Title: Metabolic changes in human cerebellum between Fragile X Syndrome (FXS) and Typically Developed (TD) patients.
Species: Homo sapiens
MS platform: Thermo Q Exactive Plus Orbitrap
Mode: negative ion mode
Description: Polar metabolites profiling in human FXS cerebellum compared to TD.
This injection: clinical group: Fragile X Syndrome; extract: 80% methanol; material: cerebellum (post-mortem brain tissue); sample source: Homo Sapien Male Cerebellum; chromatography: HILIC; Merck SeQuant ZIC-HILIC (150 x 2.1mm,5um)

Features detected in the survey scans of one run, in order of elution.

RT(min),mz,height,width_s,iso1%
4.58,93.000,2.1e4,10,-
4.58,182.854,1.8e4,10,-
4.58,219.992,1.8e4,13,-
4.60,87.044,1.4e5,60,-
4.60,124.001,1.8e4,10,-
4.60,282.103,1.8e4,9,-
4.63,114.933,1.7e5,25,-
4.63,220.101,4.5e4,21,-
4.63,139.006,2.6e4,31,-
4.65,167.931,4.0e4,12,-
4.65,107.049,3.1e4,54,-
4.65,169.086,2.5e4,19,-
4.65,214.898,2.4e4,26,-
4.68,82.953,9.1e4,13,-
4.68,122.966,4.1e4,28,-
4.68,143.034,3.5e4,20,-
4.68,84.950,3.0e4,10,-
4.68,116.923,2.8e4,12,-
4.70,211.977,5.2e4,10,-
4.70,131.070,2.6e4,34,-
4.72,186.078,1.8e5,6,-
4.72,163.062,1.8e5,6,-
4.72,134.035,1.7e5,6,-
4.72,105.045,1.6e5,6,-
4.72,133.051,1.6e5,6,-
4.72,159.067,1.6e5,6,-
4.72,82.029,1.6e5,6,-
4.72,118.040,1.5e5,6,-
4.72,175.062,1.5e5,6,-
4.72,122.035,1.5e5,6,-
4.72,136.051,1.5e5,4,-
4.72,124.051,1.4e5,6,-
4.72,121.051,1.3e5,6,-
4.72,162.066,1.3e5,6,-
4.72,198.078,1.1e5,6,-
4.72,177.077,1.1e5,6,-
4.72,189.077,1.0e5,6,-
4.72,172.062,1.0e5,6,-
4.72,173.046,9.1e4,6,-
4.72,144.056,8.8e4,6,-
4.72,187.062,8.8e4,4,-
4.72,108.019,8.7e4,6,-
4.72,138.066,8.3e4,6,-
4.72,190.072,8.2e4,16,-
4.72,202.073,8.1e4,4,-
4.72,111.055,7.5e4,7,-
4.72,216.088,7.2e4,6,-
4.72,149.046,7.2e4,6,-
4.72,125.035,6.9e4,6,-
4.72,110.035,6.8e4,7,-
4.72,225.089,6.8e4,4,-
4.72,213.089,6.8e4,6,-
4.72,161.046,6.8e4,7,-
4.72,201.077,6.8e4,6,-
4.72,134.071,6.1e4,9,-
4.72,212.094,6.1e4,4,-
4.72,93.008,5.8e4,4,-
4.72,160.051,5.5e4,4,-
4.72,214.072,5.5e4,6,-
4.72,165.077,5.4e4,4,-
4.72,228.089,5.3e4,3,-
4.72,152.046,5.3e4,6,-
4.72,96.055,5.2e4,6,-
4.72,119.024,5.0e4,6,-
4.72,166.061,5.0e4,9,-
4.72,164.082,4.7e4,6,-
4.72,200.057,4.4e4,4,-
4.72,164.046,4.4e4,6,-
4.72,133.059,4.2e4,4,-
4.72,108.055,4.1e4,4,-
4.72,237.090,4.0e4,3,-
4.72,239.105,3.8e4,3,-
4.72,156.920,3.5e4,34,-
4.72,243.100,3.4e4,3,-
4.72,113.035,3.3e4,9,-
4.72,110.043,3.1e4,4,-
4.72,255.100,3.0e4,4,-
4.72,127.050,2.7e4,10,-
4.72,229.084,2.7e4,4,-
4.72,226.073,2.6e4,4,-
4.72,241.084,2.6e4,4,-
4.72,232.084,2.4e4,4,-
4.72,227.105,2.4e4,4,-
4.72,152.071,2.2e4,7,-
4.72,246.100,2.2e4,4,-
4.72,223.074,2.0e4,4,-
4.72,258.100,2.0e4,4,-
4.72,230.068,1.9e4,4,-
4.72,116.034,1.9e4,12,-
4.72,269.116,1.8e4,4,-
4.72,100.003,1.8e4,7,-
4.75,95.979,2.5e4,25,-
4.77,130.050,1.2e5,18,-
4.77,183.102,2.1e4,6,-
4.80,327.024,2.8e4,15,-
4.80,113.023,2.5e4,23,-
4.80,166.017,2.4e4,13,-
4.80,170.081,2.2e4,34,-
4.82,181.050,1.5e5,12,-
4.82,555.239,3.8e4,11,-
